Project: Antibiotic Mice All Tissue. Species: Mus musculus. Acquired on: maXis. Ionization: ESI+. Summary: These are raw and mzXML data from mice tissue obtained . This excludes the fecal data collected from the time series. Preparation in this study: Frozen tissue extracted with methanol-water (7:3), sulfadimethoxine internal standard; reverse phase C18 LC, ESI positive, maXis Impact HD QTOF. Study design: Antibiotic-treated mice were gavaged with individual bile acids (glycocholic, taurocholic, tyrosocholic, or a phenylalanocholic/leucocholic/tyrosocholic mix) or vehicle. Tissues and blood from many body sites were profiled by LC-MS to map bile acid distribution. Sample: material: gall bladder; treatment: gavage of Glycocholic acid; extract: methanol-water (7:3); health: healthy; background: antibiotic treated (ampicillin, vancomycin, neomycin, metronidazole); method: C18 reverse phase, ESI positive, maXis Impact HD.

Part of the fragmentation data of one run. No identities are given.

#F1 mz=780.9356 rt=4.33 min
{"peaks": [[126.0230, 6], [271.2165, 4], [335.2354, 3], [460.2491, 4], [462.2584, 5], [478.2621, 68], [479.2610, 22], [480.2750, 40], [481.2737, 9], [496.2728, 100], [497.2752, 39], [498.2800, 13], [499.2961, 4], [514.2841, 44], [515.2797, 11], [516.2944, 12], [531.3095, 5], [532.2964, 23], [533.2948, 8], [536.2671, 19], [537.2564, 8], [538.2594, 4]]}

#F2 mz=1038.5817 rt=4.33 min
{"peaks": [[462.2618, 8], [478.2523, 22], [480.2794, 24], [481.2724, 8], [496.2708, 100], [497.2737, 43], [498.2907, 48], [499.2796, 12], [514.2859, 81], [515.2898, 24], [516.2892, 20], [521.2733, 11], [530.2690, 9], [531.3100, 25], [532.2953, 52], [533.2972, 12], [536.2559, 23], [537.2733, 7], [1009.5519, 14], [1012.5848, 7], [1027.5601, 24], [1028.5756, 16], [1029.5731, 41], [1030.5796, 13], [1031.5812, 14], [1032.5923, 9], [1033.5647, 7], [1034.5881, 7]]}

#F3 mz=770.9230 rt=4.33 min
{"peaks": [[126.0211, 4], [353.2461, 5], [460.2517, 5], [462.2684, 8], [478.2603, 22], [479.2632, 7], [480.2775, 32], [481.2849, 6], [496.2710, 100], [497.2742, 28], [498.2823, 17], [499.2904, 3], [514.2827, 14], [515.2870, 4], [516.2993, 4]]}

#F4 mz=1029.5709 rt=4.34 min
{"peaks": [[126.0219, 4], [460.2537, 4], [462.2682, 23], [463.2732, 6], [478.2632, 15], [479.2678, 4], [480.2780, 38], [481.2836, 11], [496.2744, 100], [497.2764, 29], [498.2842, 19], [499.2866, 4], [514.2846, 11], [515.2874, 3], [516.2964, 3]]}

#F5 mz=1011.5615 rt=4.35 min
{"peaks": [[126.0209, 3], [337.2448, 3], [355.2648, 3], [462.2707, 25], [463.2714, 9], [480.2769, 42], [481.2731, 12], [482.2831, 5], [496.2725, 40], [497.2874, 8], [498.2136, 3], [498.2869, 100], [499.2929, 35], [500.2910, 10], [514.2802, 4], [1011.5536, 4]]}

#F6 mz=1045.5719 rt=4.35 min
{"peaks": [[271.2099, 3], [460.2570, 6], [462.2708, 19], [463.2773, 11], [478.2646, 37], [479.2632, 10], [480.2777, 31], [481.2739, 9], [496.2065, 3], [496.2730, 100], [497.2730, 32], [498.2912, 21], [499.2857, 4], [500.2697, 4], [514.2816, 29], [515.2799, 7], [516.2854, 6], [520.2707, 4], [531.3055, 14], [532.2935, 24], [533.3010, 11], [536.2642, 20], [537.2734, 8], [538.2789, 4], [783.4069, 4], [996.5215, 4], [1031.5176, 3]]}

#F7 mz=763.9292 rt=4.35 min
{"peaks": [[121.0740, 5], [126.0226, 12], [177.1377, 5], [178.1213, 5], [228.1783, 4], [241.1286, 4], [244.1848, 4], [335.2420, 5], [338.2525, 4], [355.2577, 6], [371.2629, 7], [386.1911, 6], [462.2693, 31], [463.2688, 7], [463.2949, 11], [478.2623, 20], [480.2775, 72], [481.1797, 4], [481.2846, 16], [482.2782, 5], [496.2742, 59], [497.2758, 25], [498.2870, 100], [499.2824, 17], [500.2802, 16], [514.2784, 5], [515.2803, 4], [516.2750, 4]]}

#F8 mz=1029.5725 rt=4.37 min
{"peaks": [[126.0199, 3], [460.2524, 5], [462.2660, 28], [463.2731, 8], [478.2632, 17], [479.2615, 5], [480.2788, 76], [481.2803, 19], [482.2756, 5], [496.2734, 100], [497.2746, 29], [498.2855, 34], [499.2868, 8], [514.2844, 16], [515.2887, 7], [516.3002, 6]]}

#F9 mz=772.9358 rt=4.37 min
{"peaks": [[126.0217, 8], [335.2358, 4], [355.2663, 7], [460.2484, 7], [462.2697, 27], [463.2629, 9], [464.2826, 4], [478.2633, 27], [479.2593, 8], [480.2766, 100], [481.2787, 27], [482.2771, 7], [494.2641, 3], [496.1972, 4], [496.2706, 73], [497.2720, 29], [498.2857, 41], [499.2936, 13], [500.2787, 4], [514.2834, 11], [516.2962, 12], [536.2606, 4]]}

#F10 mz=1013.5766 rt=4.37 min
{"peaks": [[126.0215, 6], [335.2319, 5], [450.2611, 3], [460.2502, 6], [462.2676, 12], [463.2637, 3], [478.2628, 18], [479.2634, 6], [480.2747, 28], [481.2820, 5], [482.2858, 5], [496.2703, 100], [497.2766, 36], [498.2854, 39], [499.2897, 10], [500.2901, 6], [886.5520, 4]]}

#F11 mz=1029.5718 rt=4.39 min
{"peaks": [[460.2522, 3], [462.2678, 7], [478.2602, 10], [479.2637, 4], [480.2767, 14], [481.2826, 4], [496.2726, 100], [497.2763, 28], [498.2827, 16], [499.2839, 4]]}

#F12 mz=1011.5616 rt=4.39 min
{"peaks": [[460.2484, 7], [462.2648, 13], [463.2710, 3], [464.2835, 4], [478.2633, 20], [479.2659, 6], [480.2758, 23], [481.2822, 7], [496.2716, 100], [497.2746, 30], [498.2858, 54], [499.2906, 16], [514.2827, 8]]}

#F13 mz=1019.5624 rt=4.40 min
{"peaks": [[460.2535, 5], [462.2638, 12], [464.2842, 15], [465.2724, 7], [478.2647, 13], [479.2630, 6], [480.2760, 26], [481.2701, 9], [482.2888, 12], [496.2704, 100], [497.2769, 38], [498.2867, 49], [499.2866, 16], [500.2909, 10], [512.2586, 5], [514.2815, 24], [515.2855, 11], [516.2993, 26], [517.3030, 14], [991.5316, 6], [993.5457, 4], [994.5466, 4], [995.5593, 6], [997.5515, 4], [1011.5564, 9], [1013.5792, 6], [1015.5867, 10], [1016.5923, 7]]}

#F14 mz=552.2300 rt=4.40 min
{"peaks": [[125.9782, 5], [148.0033, 10], [179.0971, 5], [185.1308, 12], [188.1191, 5], [199.1504, 6], [203.1244, 5], [217.1662, 5], [223.1247, 5], [227.1765, 5], [283.2201, 5], [319.2484, 6], [335.2276, 6], [365.2737, 5], [367.2972, 5], [371.2623, 7], [395.2836, 5], [411.3117, 5], [462.2609, 5], [518.1911, 7], [534.2313, 13], [536.2239, 11], [537.2395, 14], [550.2068, 6], [552.2366, 100]]}

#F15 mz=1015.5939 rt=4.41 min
{"peaks": [[337.2506, 7], [460.2510, 3], [462.2663, 100], [463.2699, 29], [464.2790, 28], [465.2838, 8], [478.2616, 7], [480.2768, 74], [481.2801, 22], [482.2845, 9], [496.2715, 9], [498.2872, 63], [499.2912, 19], [500.2914, 6], [514.2834, 5], [516.2986, 31], [517.3019, 10], [1015.6014, 4]]}

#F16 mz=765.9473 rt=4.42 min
{"peaks": [[337.2527, 10], [462.2671, 100], [463.2708, 33], [464.2764, 19], [465.2813, 5], [478.2629, 3], [480.2775, 69], [481.2826, 20], [482.2844, 8], [498.2889, 63], [499.2920, 18], [500.2926, 7], [516.2994, 37], [517.3057, 9], [518.2991, 4]]}

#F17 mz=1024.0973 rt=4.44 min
{"peaks": [[337.2559, 4], [462.2650, 22], [463.2717, 8], [464.2833, 6], [480.2756, 31], [481.2337, 3], [481.2783, 8], [482.2824, 4], [496.2661, 3], [498.2869, 68], [499.2918, 22], [500.2759, 7], [501.2960, 3], [516.2192, 4], [516.2963, 100], [517.2974, 20], [518.2968, 10], [1013.5680, 4], [1014.5720, 6], [1015.5903, 36], [1016.5934, 15], [1017.5956, 10], [1018.5999, 3]]}

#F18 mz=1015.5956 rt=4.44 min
{"peaks": [[337.2545, 5], [462.1969, 5], [462.2664, 100], [463.2714, 35], [464.2693, 16], [465.2877, 3], [480.2765, 73], [481.2807, 25], [482.2784, 8], [498.2935, 57], [499.2844, 15], [500.2939, 8], [516.2972, 43], [517.2990, 7]]}

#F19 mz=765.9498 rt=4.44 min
{"peaks": [[337.2476, 12], [338.2570, 4], [462.2657, 100], [463.2675, 32], [464.2750, 17], [465.2688, 3], [465.2936, 4], [480.2757, 86], [481.2833, 18], [482.2824, 12], [498.2889, 71], [499.2907, 24], [500.2825, 7], [501.2896, 3], [516.2951, 43], [517.2999, 17]]}

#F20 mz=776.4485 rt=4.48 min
{"peaks": [[337.2509, 10], [462.2643, 100], [463.2677, 30], [464.2669, 9], [480.2743, 66], [481.2772, 20], [482.2749, 6], [498.2847, 62], [499.2870, 18], [500.2867, 6], [516.2953, 31], [517.2986, 10], [518.2962, 3]]}

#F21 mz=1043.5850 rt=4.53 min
{"peaks": [[462.2759, 24], [463.2303, 4], [463.2707, 8], [464.2604, 7], [480.2763, 24], [481.2769, 9], [498.2901, 41], [499.1861, 3], [499.2977, 21], [500.2905, 12], [516.3013, 63], [517.2998, 21], [518.2932, 8], [519.2944, 4], [533.3306, 27], [534.3291, 4], [535.3334, 5], [538.2787, 24], [539.2969, 7], [540.2695, 4], [1013.5781, 6], [1031.5833, 100], [1032.4836, 4], [1032.5898, 49], [1033.5941, 31], [1034.5887, 13], [1034.6841, 4], [1035.6305, 4]]}

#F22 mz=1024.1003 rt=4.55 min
{"peaks": [[119.0869, 5], [462.2659, 42], [463.2769, 8], [464.2768, 5], [465.2733, 5], [480.1719, 4], [480.2757, 51], [481.2834, 10], [482.2831, 6], [498.1756, 7], [498.2858, 84], [499.2788, 22], [500.2994, 12], [501.2822, 5], [516.2995, 100], [517.2976, 34], [518.3100, 6], [820.8085, 5], [866.5414, 5], [998.5756, 5], [1014.5938, 6], [1015.6240, 28], [1016.5882, 23], [1016.6390, 13], [1017.5971, 10], [1018.6270, 6]]}

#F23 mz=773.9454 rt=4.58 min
{"peaks": [[337.2525, 8], [462.2673, 100], [463.2718, 30], [464.2693, 9], [480.2784, 74], [481.2814, 22], [482.2797, 7], [498.2888, 69], [499.2918, 19], [500.2899, 5], [516.2995, 37], [517.3005, 12], [518.2983, 3]]}

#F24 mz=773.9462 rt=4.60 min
{"peaks": [[337.2505, 9], [462.2652, 100], [463.2681, 29], [464.2658, 9], [480.2756, 70], [481.2790, 20], [482.2765, 6], [498.2865, 67], [499.2910, 19], [500.2879, 5], [516.2977, 33], [517.3009, 10]]}

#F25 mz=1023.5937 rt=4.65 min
{"peaks": [[462.2655, 42], [463.2758, 7], [464.2631, 6], [480.2283, 6], [480.2836, 41], [481.2824, 14], [482.2934, 6], [498.2852, 100], [499.2885, 50], [500.2905, 15], [516.2262, 11], [516.2954, 98], [517.3000, 41], [518.2988, 11], [533.3275, 8], [534.3344, 6], [554.2432, 6], [965.6232, 7], [1011.5768, 7], [1013.5796, 59], [1014.6046, 29], [1015.4673, 5], [1015.5902, 33], [1016.6025, 17]]}

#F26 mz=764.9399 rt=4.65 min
{"peaks": [[337.2444, 7], [338.2501, 6], [462.2657, 100], [463.2112, 4], [463.2731, 26], [464.2196, 3], [464.2702, 9], [480.2760, 78], [481.2839, 20], [482.2830, 9], [498.2884, 65], [499.2904, 25], [500.2830, 9], [516.2263, 4], [516.3018, 46], [517.3032, 15], [518.3099, 4]]}

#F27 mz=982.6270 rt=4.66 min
{"peaks": [[337.2381, 7], [337.2623, 10], [338.2572, 7], [420.2274, 4], [462.2641, 100], [463.1983, 5], [463.2692, 25], [464.2772, 12], [480.2779, 66], [481.2786, 34], [482.2753, 8], [497.9007, 3], [498.2845, 55], [499.2859, 21], [500.2947, 4], [516.2996, 25], [517.2993, 13], [518.3079, 9], [585.2651, 4]]}

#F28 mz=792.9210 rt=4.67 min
{"peaks": [[337.2548, 8], [339.2545, 4], [414.2642, 3], [462.2663, 100], [463.2692, 44], [464.2841, 6], [465.2621, 5], [480.2775, 70], [481.2191, 3], [481.2854, 24], [482.2634, 9], [498.2866, 52], [499.2970, 14], [500.2886, 4], [516.3006, 22], [517.3196, 6], [533.3318, 4], [534.3130, 5], [536.2019, 4], [538.2739, 14], [539.2843, 8], [540.2853, 4], [554.2479, 8], [555.2578, 4], [571.1499, 3], [784.9243, 4]]}

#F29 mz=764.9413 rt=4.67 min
{"peaks": [[155.0968, 4], [319.2415, 8], [337.2481, 11], [339.2570, 5], [430.2942, 3], [462.1526, 4], [462.2661, 100], [463.2670, 31], [464.2619, 10], [465.2693, 8], [479.2881, 5], [480.2769, 98], [481.2793, 36], [482.2675, 10], [483.2668, 4], [498.2064, 10], [498.2861, 96], [499.2407, 9], [499.2917, 43], [500.2889, 7], [516.2928, 38], [517.2932, 18], [518.2886, 6], [519.3081, 6], [554.2402, 4], [586.2950, 4], [587.2722, 4]]}

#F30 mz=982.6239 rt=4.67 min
{"peaks": [[130.0803, 4], [255.2096, 4], [337.2537, 7], [412.3137, 4], [430.2966, 10], [462.2755, 100], [463.2719, 34], [464.2704, 9], [464.2996, 7], [475.1752, 8], [480.2843, 48], [481.2816, 17], [482.2801, 7], [498.2979, 58], [499.2921, 11], [500.2951, 7], [516.2422, 4], [516.3043, 26], [517.3013, 10], [520.3081, 4], [972.7119, 4]]}

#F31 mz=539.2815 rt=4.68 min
{"peaks": [[126.0212, 6], [128.0134, 5], [148.0045, 100], [149.0099, 5], [150.0013, 7], [174.1352, 4], [209.1233, 5], [210.1333, 5], [319.2420, 6], [337.2460, 8], [338.2451, 5], [339.2639, 5], [377.2318, 5], [378.2470, 5], [395.2500, 24], [413.2588, 27], [414.2501, 6], [462.2567, 18], [464.2706, 9], [466.2404, 4], [484.2505, 47], [485.2495, 17], [486.2528, 4], [501.2183, 12], [502.2503, 18], [520.2656, 8], [536.2296, 7], [537.2355, 8]]}

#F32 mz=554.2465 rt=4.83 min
{"peaks": [[95.0870, 9], [119.0847, 6], [126.0236, 15], [133.0997, 5], [187.1420, 6], [201.1626, 6], [211.1441, 6], [213.1588, 6], [215.1774, 6], [227.1754, 7], [248.0936, 5], [250.0899, 7], [252.1809, 10], [253.1891, 7], [255.2103, 7], [269.2324, 5], [281.2302, 7], [337.2428, 6], [377.2375, 7], [379.2980, 9], [395.2552, 9], [484.2388, 6], [502.2517, 6], [518.2128, 11], [522.3209, 6], [536.2379, 22], [537.2437, 12], [554.2438, 100]]}

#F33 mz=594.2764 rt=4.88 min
{"peaks": [[280.2215, 4], [285.0842, 4], [292.1819, 5], [342.2177, 4], [498.1400, 5], [507.2975, 4], [554.2361, 7], [555.2263, 5], [562.2422, 6], [572.2431, 4], [573.2601, 5], [576.2632, 18], [577.2578, 8], [578.2837, 5], [594.2778, 100]]}

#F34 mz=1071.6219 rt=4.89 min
{"peaks": [[396.2920, 3], [462.2588, 7], [480.2552, 4], [492.2246, 3], [494.3056, 4], [498.2880, 3], [499.2910, 4], [502.2998, 14], [504.3038, 4], [516.3016, 14], [520.3093, 100], [521.2489, 4], [521.3090, 29], [522.3233, 24], [523.3204, 9], [538.3071, 4], [556.3271, 25], [557.3204, 9], [558.3393, 9], [560.2706, 3], [573.3542, 4], [578.3139, 11], [1071.6244, 5]]}

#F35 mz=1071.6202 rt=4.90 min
{"peaks": [[355.2517, 6], [427.2790, 6], [462.2792, 6], [480.2801, 16], [498.3192, 5], [502.2428, 6], [502.2970, 17], [503.3172, 7], [504.3192, 10], [520.2195, 11], [520.3101, 100], [521.2398, 6], [521.3021, 23], [522.3177, 41], [523.3262, 14], [538.2784, 11], [538.3248, 17], [539.3333, 10], [540.3252, 9], [544.7267, 5], [556.2437, 10], [556.3270, 28], [557.3371, 15], [778.4192, 5]]}

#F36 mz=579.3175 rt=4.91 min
{"peaks": [[126.0194, 11], [144.0128, 6], [148.0040, 100], [156.0724, 6], [173.1143, 5], [253.2015, 5], [349.2780, 6], [364.1539, 6], [377.1536, 10], [393.3174, 7], [416.2976, 20], [434.3104, 12], [452.3140, 6], [505.3195, 10], [518.2193, 8], [524.2836, 43], [525.2645, 11], [526.3036, 14], [527.2996, 7], [536.2300, 11], [542.2884, 42], [543.2869, 14], [544.3113, 31], [545.3026, 9], [560.3038, 13], [574.2221, 6], [575.2275, 7], [579.3193, 6]]}

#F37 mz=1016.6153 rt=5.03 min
{"peaks": [[462.2662, 17], [463.2708, 4], [464.2113, 3], [464.2822, 100], [465.2835, 23], [466.2790, 5], [480.2792, 19], [482.2928, 38], [483.2939, 11], [484.2978, 4], [498.2875, 14], [499.2926, 3], [500.3071, 12], [501.3026, 4], [516.2988, 7], [517.3198, 5], [522.2828, 15], [999.5988, 5]]}

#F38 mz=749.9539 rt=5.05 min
{"peaks": [[464.2826, 100], [465.2850, 32], [466.2843, 8], [482.2917, 32], [483.2979, 9], [500.2992, 6]]}

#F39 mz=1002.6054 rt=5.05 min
{"peaks": [[464.2817, 100], [465.2847, 33], [466.2838, 9], [482.2927, 34], [483.2946, 11], [484.2927, 3], [500.3022, 9], [999.5997, 3]]}

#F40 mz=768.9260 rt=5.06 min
{"peaks": [[208.0629, 3], [339.2598, 3], [464.1854, 4], [464.2803, 100], [465.2309, 5], [465.2890, 20], [466.2884, 15], [482.2923, 16], [483.2801, 4], [483.3044, 6], [500.2978, 7], [504.2823, 4], [522.2823, 11]]}

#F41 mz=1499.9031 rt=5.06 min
{"peaks": [[462.2671, 3], [464.2183, 3], [464.2842, 23], [465.2905, 9], [482.1464, 3], [482.2942, 34], [483.2932, 12], [485.3081, 4], [498.2844, 8], [500.2627, 3], [500.3048, 40], [501.3063, 14], [937.3846, 4], [982.5880, 4], [997.5674, 6], [998.6090, 5], [999.4581, 4], [999.6069, 100], [1000.6033, 55], [1001.5022, 4], [1001.5973, 23], [1002.6033, 7], [1003.6094, 3], [1292.1921, 3]]}

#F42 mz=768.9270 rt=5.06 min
{"peaks": [[464.2831, 100], [465.2834, 31], [466.2873, 5], [480.2892, 4], [482.2919, 17], [483.2918, 5], [500.2928, 7], [504.2762, 9], [522.2838, 13]]}

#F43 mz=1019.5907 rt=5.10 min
{"peaks": [[464.2814, 100], [465.2860, 28], [466.2710, 7], [480.2825, 13], [481.2881, 8], [482.2931, 67], [483.2931, 25], [484.3001, 8], [498.2834, 15], [499.2886, 13], [500.3024, 64], [501.2987, 10], [515.2993, 7], [516.2933, 20], [517.3254, 38], [518.3488, 11], [522.2839, 57], [523.2975, 8], [524.2708, 7], [981.5714, 11], [998.5787, 6], [999.5979, 49], [1000.6135, 28], [1001.5983, 12], [1002.6226, 7], [1015.6047, 10], [1016.5901, 10], [1016.6270, 11]]}

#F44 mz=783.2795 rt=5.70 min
{"peaks": [[125.0689, 7], [136.0796, 5], [159.0783, 5], [169.0211, 7], [178.1384, 5], [184.0756, 32], [196.0405, 6], [196.0962, 8], [230.1337, 5], [271.1607, 6], [277.1437, 6], [299.1364, 28], [309.0528, 5], [309.1208, 100], [310.1263, 15], [321.0430, 6], [321.1138, 14], [341.1299, 6], [475.1638, 9], [485.1512, 6], [504.2384, 6], [607.2443, 11], [607.3011, 7], [623.2080, 7], [623.2431, 8], [641.2254, 14], [641.2741, 6], [677.1411, 5]]}

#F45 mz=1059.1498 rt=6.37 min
{"peaks": [[104.1055, 3], [184.0691, 31], [185.0759, 4], [478.3087, 4], [483.2577, 4], [520.2772, 4], [520.3389, 100], [521.3424, 10], [522.3394, 7], [534.3503, 8], [542.2896, 9], [542.3264, 14], [543.2878, 5], [543.3251, 8], [544.3441, 47], [545.3320, 9], [568.3257, 8], [568.3599, 4], [1041.6688, 4]]}

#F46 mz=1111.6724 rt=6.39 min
{"peaks": [[104.1065, 4], [184.0727, 100], [185.0763, 6], [542.3173, 5], [544.3391, 61], [545.3373, 21], [546.3378, 3], [566.3186, 5], [568.3370, 58], [569.3370, 16], [590.3248, 6], [1111.6720, 16]]}

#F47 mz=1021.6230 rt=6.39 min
{"peaks": [[104.1100, 5], [184.0362, 3], [184.0714, 100], [185.0727, 5], [361.2708, 6], [502.2952, 4], [503.3148, 4], [520.2183, 6], [520.3348, 87], [521.3452, 26], [524.2833, 5], [542.3193, 4], [544.3436, 30], [545.3401, 6], [569.3375, 5], [590.3167, 6]]}

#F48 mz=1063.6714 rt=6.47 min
{"peaks": [[104.1058, 14], [184.0722, 15], [502.3321, 3], [520.3401, 100], [521.3414, 29], [522.3441, 4], [526.3338, 3], [542.3207, 8], [544.3397, 95], [545.3439, 28], [546.3474, 5], [623.4360, 3], [1063.6742, 37]]}

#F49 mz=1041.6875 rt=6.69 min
{"peaks": [[104.1073, 24], [184.0739, 13], [459.2513, 3], [496.3402, 100], [497.3378, 24], [518.3225, 13], [519.3262, 3], [528.3421, 3], [546.2794, 3], [546.3558, 78], [547.3577, 23], [548.3616, 5], [1041.6875, 27]]}

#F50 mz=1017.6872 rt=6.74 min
{"peaks": [[104.1024, 9], [120.0814, 4], [145.0350, 4], [184.0736, 100], [185.0807, 5], [372.3163, 5], [496.3416, 91], [497.3389, 41], [522.3538, 62], [523.3591, 24], [524.3542, 8], [544.3130, 4], [545.3383, 9], [1017.6948, 19]]}

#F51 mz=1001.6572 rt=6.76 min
{"peaks": [[184.0744, 91], [185.0763, 7], [191.0848, 4], [258.1037, 4], [309.3069, 6], [312.1481, 4], [480.3063, 4], [522.3552, 100], [523.3625, 25], [524.3741, 6], [544.3434, 5], [693.0585, 4]]}
